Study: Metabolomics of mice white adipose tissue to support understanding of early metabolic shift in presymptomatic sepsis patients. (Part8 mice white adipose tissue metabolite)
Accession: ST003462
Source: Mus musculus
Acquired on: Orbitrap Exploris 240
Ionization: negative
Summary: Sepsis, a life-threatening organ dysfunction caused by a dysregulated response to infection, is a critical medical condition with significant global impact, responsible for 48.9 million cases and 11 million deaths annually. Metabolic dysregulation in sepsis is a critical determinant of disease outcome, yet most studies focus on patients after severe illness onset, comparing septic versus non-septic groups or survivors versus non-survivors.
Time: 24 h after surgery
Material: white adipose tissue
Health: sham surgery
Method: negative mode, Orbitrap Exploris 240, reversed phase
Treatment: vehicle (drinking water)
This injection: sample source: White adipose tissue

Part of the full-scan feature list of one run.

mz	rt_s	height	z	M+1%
203.087	529	1.5e5	-	-
723.482	530	1.4e6	1	51
110.976	530	2.2e5	-	-
469.264	530	1.7e5	-	-
229.937	530	1.6e5	-	-
113.989	530	1.5e5	-	-
311.169	530	2.0e6	1	19
547.281	530	7.2e5	1	27
536.171	530	5.5e5	-	-
693.211	530	3.6e5	-	-
538.166	530	3.3e5	-	-
624.216	530	2.0e5	-	-
609.251	530	1.9e5	-	-
626.226	530	1.8e5	-	-
188.942	530	1.7e5	-	-
647.206	530	1.6e5	-	-
556.228	531	2.1e6	-	-
100.934	531	1.8e6	-	-
546.199	531	1.1e6	1	32
299.919	531	7.4e5	1	13
559.176	531	2.6e5	-	-
255.929	531	1.8e5	-	-
455.188	531	1.5e5	-	-
569.206	532	2.2e5	1	33
384.161	532	1.5e5	-	-
309.174	532	3.7e6	1	14
100.934	536	1.7e6	-	-
532.020	537	1.7e6	1	37
521.991	537	5.7e5	1	42
544.998	537	1.5e5	1	41
311.169	539	4.2e6	1	19
379.156	539	2.9e5	1	17
68.996	540	1.2e6	-	-
100.934	543	1.0e6	-	-
408.101	544	2.1e5	1	15
353.200	545	2.3e6	1	18
68.996	545	1.4e6	-	-
436.132	545	8.7e5	1	20
446.161	545	8.1e5	1	21
472.109	545	5.1e5	1	23
393.250	545	4.4e5	1	19
495.115	545	2.5e5	1	32
459.139	545	2.5e5	1	20
100.934	546	1.7e6	-	-
101.941	547	2.6e5	-	-
443.332	549	3.1e5	1	25
542.249	549	2.1e5	1	34
532.220	549	2.0e5	1	34
100.934	551	1.0e6	-	-
421.227	552	3.9e6	1	22
397.227	552	1.0e6	1	21
489.214	552	1.6e5	-	-
133.907	553	1.7e5	-	-
421.078	556	1.8e5	-	-
68.996	557	1.4e6	-	-
398.072	557	6.5e5	1	17
408.101	557	4.2e5	1	19
709.991	557	1.8e5	1	21
441.253	557	7.9e5	1	21
100.934	561	1.1e6	-	-
485.279	562	4.9e5	1	27
529.306	566	2.9e5	1	27
293.179	566	1.9e6	1	17
68.996	566	1.4e6	-	-
482.166	567	3.5e5	1	27
492.195	567	3.4e5	1	25
502.224	567	1.5e5	1	30
325.184	568	4.7e6	1	21
393.172	568	3.2e5	1	17
573.332	570	2.0e5	1	31
100.934	570	1.8e6	-	-
145.931	577	2.6e6	-	-
100.934	581	1.5e6	-	-
100.934	587	1.9e6	-	-
337.206	597	7.6e5	1	19
606.039	599	4.1e5	1	54
596.010	599	2.1e5	1	52
339.200	603	2.0e6	1	21
328.099	603	2.9e5	1	16
100.934	606	1.7e6	-	-
125.873	607	1.5e6	-	-
100.934	610	1.7e6	-	-
381.232	616	5.2e5	1	17
100.934	617	1.8e6	-	-
68.996	625	1.1e6	-	-
100.934	628	1.1e6	-	-
425.258	628	3.1e5	1	20
100.934	636	1.9e6	-	-
68.996	636	1.2e6	-	-
469.284	637	2.1e5	1	24
100.934	641	1.6e6	-	-
68.996	644	1.1e6	-	-
100.934	646	2.1e6	-	-
100.934	653	1.1e6	-	-
100.934	655	1.1e6	-	-
100.934	658	1.1e6	-	-
100.934	661	1.1e6	-	-
100.934	665	1.0e6	-	-
102.949	665	3.7e5	-	-
100.934	669	1.1e6	-	-
